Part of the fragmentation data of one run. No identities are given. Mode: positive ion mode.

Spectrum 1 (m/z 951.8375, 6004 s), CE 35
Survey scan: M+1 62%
mass | Rel. Int.
431.3386 | 4
433.3310 | 5
682.8666 | 4
697.5920 | 25
701.5169 | 15
933.1731 | 8
935.2515 | 19
936.0010 | 100

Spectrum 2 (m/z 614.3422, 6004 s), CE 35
mass | Rel. Int.
283.2689 | 6
383.0936 | 5
394.3758 | 4
415.3514 | 24
553.4486 | 8
565.4018 | 11
567.6478 | 14
568.7139 | 10
569.5699 | 5
570.9279 | 6
583.2392 | 12
595.5789 | 29
596.6724 | 69
597.4775 | 100

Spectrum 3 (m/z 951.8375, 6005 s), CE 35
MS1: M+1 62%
mass | Rel. Int.
432.3452 | 8
653.7269 | 26
654.6860 | 4
684.4843 | 5
697.6207 | 12
698.6533 | 21
699.6841 | 9
702.2603 | 15
906.9554 | 6
936.0051 | 24
936.9023 | 100
937.9691 | 32

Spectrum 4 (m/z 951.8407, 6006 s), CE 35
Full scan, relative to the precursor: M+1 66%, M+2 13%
mass | Rel. Int.
431.1653 | 13
697.6079 | 27
701.5270 | 7
933.2420 | 8
933.9905 | 5
934.8277 | 8
935.9728 | 100

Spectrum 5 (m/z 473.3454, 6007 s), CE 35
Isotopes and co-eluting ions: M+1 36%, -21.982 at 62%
mass | Rel. Int.
315.0416 | 10
369.3982 | 8
385.1601 | 7
399.3065 | 8
417.2388 | 15
423.2101 | 8
426.2395 | 9
427.2841 | 16
429.3839 | 10
432.1029 | 10
437.3851 | 15
454.4650 | 38
455.4112 | 100
456.3224 | 8

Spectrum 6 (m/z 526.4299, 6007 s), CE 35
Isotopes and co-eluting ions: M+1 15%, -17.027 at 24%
mass | Rel. Int.
220.9710 | 4
301.0978 | 4
327.2620 | 31
495.4006 | 47
507.4619 | 7
508.4258 | 22
509.3203 | 100

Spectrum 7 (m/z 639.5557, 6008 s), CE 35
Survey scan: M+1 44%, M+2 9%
mass | Rel. Int.
313.0356 | 6
369.2414 | 12
371.3069 | 23
387.2060 | 17
389.2348 | 100
404.8605 | 5
406.3301 | 11
407.0897 | 46
430.1356 | 9
603.1039 | 5
611.6436 | 18
620.6939 | 22
621.5530 | 97
622.6238 | 5

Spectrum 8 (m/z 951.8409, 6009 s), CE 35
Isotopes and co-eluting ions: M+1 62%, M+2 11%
mass | Rel. Int.
431.2368 | 11
449.0787 | 4
697.6177 | 29
701.5941 | 10
933.3227 | 11
934.5354 | 9
935.8894 | 100

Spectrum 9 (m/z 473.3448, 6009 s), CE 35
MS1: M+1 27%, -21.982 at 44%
mass | Rel. Int.
207.0652 | 14
305.3228 | 11
311.3522 | 14
315.3623 | 12
325.1086 | 11
385.0985 | 12
409.3913 | 13
410.2777 | 12
413.4102 | 12
417.3486 | 20
427.1320 | 18
441.1999 | 12
454.5446 | 39
455.4784 | 100

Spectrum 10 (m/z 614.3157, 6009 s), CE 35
mass | Rel. Int.
307.3409 | 10
309.0421 | 11
315.1584 | 8
415.2975 | 25
525.4366 | 7
553.6368 | 8
557.4436 | 8
564.2370 | 7
567.5811 | 35
577.5331 | 7
578.3502 | 12
595.6150 | 40
596.5902 | 71
597.3625 | 100

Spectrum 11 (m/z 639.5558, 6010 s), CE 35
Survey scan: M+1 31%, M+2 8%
mass | Rel. Int.
311.2764 | 10
369.1984 | 10
371.1369 | 23
387.2640 | 18
388.6880 | 6
389.3920 | 63
405.9005 | 6
406.9838 | 42
593.6328 | 6
607.3444 | 7
611.7175 | 18
620.5449 | 10
621.4078 | 100
622.4459 | 8

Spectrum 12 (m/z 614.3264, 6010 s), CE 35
mass | Rel. Int.
221.0516 | 8
283.2863 | 8
405.2888 | 7
415.3394 | 25
509.5660 | 8
525.2638 | 7
564.6218 | 7
567.5998 | 25
568.4656 | 20
577.4700 | 6
585.7068 | 7
595.4182 | 47
596.4018 | 53
597.3799 | 100

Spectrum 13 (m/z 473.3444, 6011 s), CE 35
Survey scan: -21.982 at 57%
mass | Rel. Int.
207.0688 | 10
301.2364 | 8
305.3300 | 7
315.2133 | 15
327.7214 | 9
341.2818 | 14
417.3618 | 15
423.2429 | 8
427.0768 | 23
432.1115 | 17
437.3814 | 8
454.5333 | 40
455.3710 | 100
456.3671 | 19

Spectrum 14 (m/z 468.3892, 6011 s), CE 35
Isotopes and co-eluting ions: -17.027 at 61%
mass | Rel. Int.
451.2197 | 100

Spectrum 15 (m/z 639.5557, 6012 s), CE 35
mass | Rel. Int.
283.3304 | 8
312.8539 | 8
369.3306 | 16
371.3171 | 28
386.6945 | 10
387.4337 | 19
389.2255 | 84
407.0088 | 46
553.4468 | 8
593.7571 | 7
611.6075 | 27
621.0103 | 54
621.6585 | 100
622.5118 | 6

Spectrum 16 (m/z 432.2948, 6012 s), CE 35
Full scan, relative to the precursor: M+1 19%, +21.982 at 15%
mass | Rel. Int.
137.0248 | 12
179.0781 | 13
228.0673 | 23
343.2733 | 14
351.3183 | 14
369.0186 | 16
371.2815 | 19
386.3224 | 13
387.1529 | 17
395.3985 | 22
397.3587 | 22
413.2955 | 67
414.3717 | 100
415.3143 | 44

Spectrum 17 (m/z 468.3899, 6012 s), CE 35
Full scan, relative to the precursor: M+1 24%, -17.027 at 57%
mass | Rel. Int.
451.2418 | 100

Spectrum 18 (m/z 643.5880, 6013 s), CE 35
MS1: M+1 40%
mass | Rel. Int.
327.3842 | 10
335.4046 | 45
389.4639 | 18
391.2701 | 11
513.1757 | 10
585.6703 | 12
596.7509 | 23
597.5444 | 29
598.5967 | 13
599.5806 | 10
611.3832 | 14
624.5434 | 12
625.3039 | 100
626.3098 | 30

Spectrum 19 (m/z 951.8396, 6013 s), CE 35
mass | Rel. Int.
431.2595 | 11
683.0526 | 8
697.5663 | 22
698.5479 | 8
701.5010 | 12
934.5049 | 5
935.8261 | 100
936.8499 | 29
951.8519 | 19

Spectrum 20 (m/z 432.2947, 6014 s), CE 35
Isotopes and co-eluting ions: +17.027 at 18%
mass | Rel. Int.
181.1185 | 18
312.3436 | 19
369.0732 | 15
371.3365 | 14
383.1659 | 18
385.3464 | 14
386.2363 | 21
387.2658 | 20
396.3920 | 18
397.2881 | 15
401.2285 | 17
413.3684 | 84
414.3838 | 100
415.3418 | 45

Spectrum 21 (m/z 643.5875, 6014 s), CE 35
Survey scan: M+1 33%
mass | Rel. Int.
331.3437 | 11
335.3754 | 31
389.3543 | 11
415.3247 | 11
433.1497 | 10
455.4398 | 9
585.6353 | 10
597.2664 | 55
598.2169 | 13
607.3495 | 18
611.1358 | 13
624.5876 | 57
625.3854 | 100
626.4995 | 24

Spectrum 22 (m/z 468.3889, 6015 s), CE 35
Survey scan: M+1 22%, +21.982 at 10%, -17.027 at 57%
mass | Rel. Int.
422.4015 | 5
451.4139 | 100

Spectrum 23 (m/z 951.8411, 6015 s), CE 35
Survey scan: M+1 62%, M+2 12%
mass | Rel. Int.
431.2208 | 8
683.4236 | 7
697.6628 | 30
698.7365 | 4
701.5842 | 16
935.1333 | 12
935.8539 | 100
936.9349 | 30

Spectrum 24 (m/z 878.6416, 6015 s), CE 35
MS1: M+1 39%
mass | Rel. Int.
253.1409 | 49
254.1199 | 9
355.1516 | 8
565.5734 | 6
566.8856 | 7
567.8093 | 6
608.5400 | 8
679.3123 | 100
816.4538 | 7
819.8480 | 6
832.3880 | 9
859.5750 | 16
860.6683 | 27
861.5438 | 14

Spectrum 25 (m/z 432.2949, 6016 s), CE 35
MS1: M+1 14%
mass | Rel. Int.
152.9484 | 15
179.0574 | 16
228.2394 | 35
243.9597 | 14
311.3062 | 27
314.1099 | 22
369.2726 | 17
385.7770 | 15
387.0529 | 30
391.2790 | 15
396.7121 | 35
413.3516 | 80
414.3487 | 100
415.2743 | 70

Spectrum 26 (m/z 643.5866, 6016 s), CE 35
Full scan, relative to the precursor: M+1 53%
mass | Rel. Int.
287.0305 | 11
335.3697 | 28
336.3097 | 11
415.3690 | 15
432.9727 | 16
585.6158 | 16
596.7671 | 31
597.4753 | 44
598.4995 | 12
611.4473 | 17
614.6694 | 14
624.7678 | 44
625.4969 | 100
626.3522 | 36

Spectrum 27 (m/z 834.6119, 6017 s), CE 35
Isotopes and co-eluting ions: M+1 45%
mass | Rel. Int.
309.1528 | 5
353.0172 | 4
397.0317 | 7
485.3162 | 5
591.0502 | 4
635.2610 | 100
787.8879 | 4
789.3223 | 6
815.9532 | 11
816.8279 | 14
817.5437 | 32

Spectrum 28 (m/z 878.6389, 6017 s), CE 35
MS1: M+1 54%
mass | Rel. Int.
253.0905 | 45
254.0767 | 12
352.9148 | 15
355.0639 | 17
441.3464 | 13
547.4446 | 11
566.8047 | 7
678.8825 | 14
679.4841 | 100
819.3191 | 12
833.3198 | 9
859.6379 | 31
860.7040 | 43
861.5040 | 23

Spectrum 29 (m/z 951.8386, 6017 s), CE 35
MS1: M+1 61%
mass | Rel. Int.
431.0554 | 14
697.5457 | 22
698.6674 | 6
701.5184 | 15
831.2475 | 5
934.3896 | 4
935.8145 | 100
936.8721 | 31

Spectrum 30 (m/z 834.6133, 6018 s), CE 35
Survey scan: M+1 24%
mass | Rel. Int.
309.1596 | 6
503.4262 | 4
561.7496 | 5
591.4385 | 4
635.2471 | 100
788.5750 | 10
798.3979 | 5
815.8426 | 8
816.8741 | 27
817.6006 | 11
825.2245 | 4

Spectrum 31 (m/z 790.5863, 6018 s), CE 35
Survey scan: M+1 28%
mass | Rel. Int.
353.1501 | 8
396.7922 | 12
503.3233 | 8
507.3881 | 8
509.4694 | 7
535.6244 | 6
547.3630 | 14
591.3570 | 100
732.1559 | 7
733.4584 | 7
744.0768 | 6
745.0783 | 8
772.5800 | 17
773.3824 | 43

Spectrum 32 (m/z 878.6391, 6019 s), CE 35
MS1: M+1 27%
mass | Rel. Int.
253.1652 | 53
309.1798 | 15
353.3818 | 7
503.3241 | 8
547.4734 | 14
608.5230 | 7
678.6562 | 11
679.4672 | 100
819.6684 | 7
832.7162 | 6
847.6716 | 7
859.7708 | 30
860.7059 | 14
861.3648 | 23

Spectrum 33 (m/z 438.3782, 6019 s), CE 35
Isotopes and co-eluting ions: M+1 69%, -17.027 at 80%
mass | Rel. Int.
239.1950 | 6
403.0375 | 4
407.3159 | 93
421.3112 | 100

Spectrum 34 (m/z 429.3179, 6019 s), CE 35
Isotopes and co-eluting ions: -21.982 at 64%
mass | Rel. Int.
185.0908 | 11
271.2887 | 12
315.2097 | 12
317.2288 | 13
341.1075 | 100
365.2316 | 13
381.7445 | 12
383.2493 | 25
393.3878 | 13
397.1595 | 15
398.2960 | 12
410.4721 | 54
411.3810 | 100
412.1834 | 15

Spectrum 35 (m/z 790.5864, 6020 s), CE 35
mass | Rel. Int.
265.2520 | 10
309.0337 | 9
508.6823 | 4
591.3032 | 100
677.7569 | 4
729.0952 | 6
733.5704 | 8
744.6663 | 4
771.8216 | 12
772.7298 | 24
773.3966 | 37

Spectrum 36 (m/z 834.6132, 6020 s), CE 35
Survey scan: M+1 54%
mass | Rel. Int.
309.1577 | 5
503.2806 | 5
547.3414 | 7
591.1774 | 6
635.3635 | 100
816.0562 | 10
816.8109 | 7
817.4431 | 13

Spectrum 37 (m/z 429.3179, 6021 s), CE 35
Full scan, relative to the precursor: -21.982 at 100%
mass | Rel. Int.
185.0570 | 18
269.0813 | 10
315.6776 | 13
316.8241 | 15
341.0513 | 68
367.7559 | 11
368.9302 | 15
371.3811 | 10
383.3557 | 29
393.3431 | 20
397.3263 | 11
398.2358 | 13
411.3568 | 100
412.3543 | 11

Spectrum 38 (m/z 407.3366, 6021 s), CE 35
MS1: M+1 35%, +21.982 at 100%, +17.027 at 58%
mass | Rel. Int.
133.0030 | 46
151.0842 | 6
177.0428 | 22
212.9372 | 6
221.0115 | 8
239.1165 | 100
257.0082 | 16
301.1316 | 22
349.3487 | 7
363.3244 | 12
371.0415 | 7
388.6744 | 15
389.3690 | 30
390.3955 | 7

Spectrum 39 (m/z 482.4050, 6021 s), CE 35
mass | Rel. Int.
283.1819 | 12
437.3708 | 5
451.4414 | 25
464.5351 | 21
465.2717 | 100

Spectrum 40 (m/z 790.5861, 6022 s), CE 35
mass | Rel. Int.
308.9533 | 8
371.0836 | 6
397.1437 | 9
421.4323 | 7
467.7095 | 6
547.3228 | 8
591.2902 | 100
709.5258 | 5
729.2948 | 8
733.6166 | 7
744.5075 | 5
745.7029 | 11
772.3989 | 27
773.3846 | 49

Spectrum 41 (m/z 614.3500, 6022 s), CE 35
mass | Rel. Int.
315.0972 | 7
415.3040 | 17
509.4618 | 5
547.4913 | 4
553.4581 | 8
564.7293 | 7
567.9097 | 12
568.6600 | 5
578.5459 | 7
583.4196 | 5
595.5555 | 25
596.5079 | 51
597.4034 | 100

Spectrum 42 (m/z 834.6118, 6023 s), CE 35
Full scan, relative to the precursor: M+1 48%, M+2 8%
mass | Rel. Int.
265.0560 | 5
503.2903 | 4
591.2795 | 9
635.3489 | 100
636.3931 | 14
817.4449 | 27
818.3508 | 7

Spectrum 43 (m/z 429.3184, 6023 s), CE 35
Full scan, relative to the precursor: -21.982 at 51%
mass | Rel. Int.
261.2398 | 8
271.2010 | 9
299.1959 | 9
317.3252 | 9
341.0894 | 55
358.8342 | 15
371.3941 | 11
379.1993 | 7
383.2858 | 9
387.6816 | 10
393.4218 | 18
397.0266 | 14
399.3051 | 7
411.4037 | 100

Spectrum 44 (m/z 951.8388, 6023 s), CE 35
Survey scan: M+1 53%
mass | Rel. Int.
431.2347 | 7
432.2765 | 9
697.6210 | 7
698.6069 | 19
701.7308 | 5
702.6739 | 9
907.4863 | 6
934.9851 | 4
936.8142 | 100
937.9744 | 23

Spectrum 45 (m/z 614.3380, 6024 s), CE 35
mass | Rel. Int.
220.9569 | 5
265.2630 | 4
286.9998 | 4
415.2079 | 17
520.9310 | 5
553.2634 | 12
567.6652 | 17
568.6523 | 7
569.7097 | 6
578.5266 | 9
595.6302 | 33
596.6932 | 45
597.5334 | 100

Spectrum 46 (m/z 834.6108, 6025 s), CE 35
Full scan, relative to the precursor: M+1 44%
mass | Rel. Int.
353.0746 | 6
397.1417 | 5
547.3323 | 5
591.3494 | 6
635.2794 | 100
636.3570 | 12
817.3723 | 27
818.6043 | 4

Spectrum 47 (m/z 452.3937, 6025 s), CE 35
mass | Rel. Int.
239.1556 | 12
253.1505 | 7
407.2497 | 100
421.2638 | 45
433.5008 | 7
435.3347 | 13

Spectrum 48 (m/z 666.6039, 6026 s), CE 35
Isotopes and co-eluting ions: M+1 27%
mass | Rel. Int.
311.3777 | 14
336.3898 | 20
442.4503 | 8
524.1533 | 8
538.2673 | 15
577.5386 | 9
604.5728 | 10
606.6294 | 9
609.6234 | 9
610.4403 | 18
620.5063 | 14
634.8569 | 12
647.7459 | 25
648.6974 | 100

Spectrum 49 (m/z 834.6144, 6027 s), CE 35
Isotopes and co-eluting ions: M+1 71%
mass | Rel. Int.
265.0587 | 4
309.0864 | 7
353.1041 | 6
397.1699 | 5
635.2818 | 100
636.3655 | 29
816.9899 | 21
817.7820 | 19

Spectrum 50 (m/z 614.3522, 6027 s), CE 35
mass | Rel. Int.
220.9796 | 7
315.1875 | 6
359.0002 | 7
415.3362 | 17
425.3926 | 7
509.2971 | 5
553.4802 | 7
567.4870 | 10
568.5478 | 17
569.5294 | 7
578.4473 | 6
595.5670 | 38
596.5248 | 42
597.3757 | 100

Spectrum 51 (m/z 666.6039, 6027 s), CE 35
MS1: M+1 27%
mass | Rel. Int.
311.3302 | 63
341.1471 | 15
415.2300 | 21
430.8497 | 16
457.3746 | 16
465.4633 | 13
552.8095 | 16
555.6376 | 11
580.5453 | 10
609.4931 | 14
611.5335 | 9
648.6241 | 21
649.6789 | 100
650.8831 | 14

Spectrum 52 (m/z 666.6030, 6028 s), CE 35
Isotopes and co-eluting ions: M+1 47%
mass | Rel. Int.
311.1919 | 26
324.3790 | 10
370.2040 | 13
395.4133 | 8
428.4774 | 9
451.7267 | 11
551.7087 | 8
589.8649 | 9
609.6359 | 9
620.3939 | 13
624.4234 | 9
631.0163 | 16
648.5578 | 100
649.3124 | 10

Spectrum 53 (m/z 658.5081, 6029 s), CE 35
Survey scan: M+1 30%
mass | Rel. Int.
365.3290 | 11
438.8854 | 15
459.2944 | 87
516.1431 | 18
596.5031 | 12
611.8558 | 26
614.2101 | 15
617.9200 | 15
623.6295 | 12
626.7319 | 14
630.2280 | 32
639.5901 | 44
640.6102 | 100
641.5435 | 29

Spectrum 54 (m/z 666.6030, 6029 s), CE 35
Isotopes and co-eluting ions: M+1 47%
mass | Rel. Int.
296.2604 | 21
310.3547 | 16
325.3388 | 15
389.1248 | 14
465.4543 | 40
575.5957 | 16
585.4528 | 15
621.4238 | 13
631.0263 | 16
635.6508 | 13
649.2197 | 100
649.8491 | 47
650.6786 | 38
651.7518 | 15

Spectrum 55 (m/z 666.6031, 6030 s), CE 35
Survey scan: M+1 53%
mass | Rel. Int.
336.1337 | 7
368.3748 | 6
380.2348 | 8
472.4925 | 6
516.7173 | 6
556.2332 | 6
605.6751 | 6
606.6083 | 9
610.4539 | 7
620.6879 | 10
634.7576 | 12
647.7268 | 6
648.6586 | 100
649.5815 | 10

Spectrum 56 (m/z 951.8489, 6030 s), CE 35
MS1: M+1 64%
mass | Rel. Int.
431.2131 | 9
669.5552 | 5
697.6893 | 21
701.4097 | 8
933.8527 | 7
934.9998 | 17
935.8469 | 100

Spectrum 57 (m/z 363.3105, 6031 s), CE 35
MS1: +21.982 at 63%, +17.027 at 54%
mass | Rel. Int.
133.0531 | 30
177.1371 | 12
195.1622 | 100
257.1239 | 15
307.2023 | 4
319.0995 | 7
344.4100 | 7
345.2564 | 21
346.2722 | 7

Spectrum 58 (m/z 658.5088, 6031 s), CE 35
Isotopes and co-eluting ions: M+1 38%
mass | Rel. Int.
265.0976 | 16
327.7050 | 31
347.3503 | 13
390.4571 | 19
419.1950 | 26
459.3521 | 69
570.4947 | 14
613.6741 | 20
614.7770 | 13
616.0151 | 14
617.4677 | 13
640.0652 | 100
640.8561 | 81
641.4831 | 26

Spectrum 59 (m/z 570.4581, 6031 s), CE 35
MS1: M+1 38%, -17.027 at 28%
mass | Rel. Int.
371.3283 | 14
551.6484 | 9
552.5710 | 12
553.3494 | 100

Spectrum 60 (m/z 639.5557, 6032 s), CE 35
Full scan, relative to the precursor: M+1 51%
mass | Rel. Int.
369.3401 | 8
371.2603 | 15
387.2095 | 8
389.2879 | 50
406.8571 | 29
611.6657 | 20
620.6349 | 15
621.4884 | 100
622.4471 | 6

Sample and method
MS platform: LTQ-FT (Thermo Fisher Scientific)
Sample: blank or medium control
Data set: LC-MS analysis of parsley
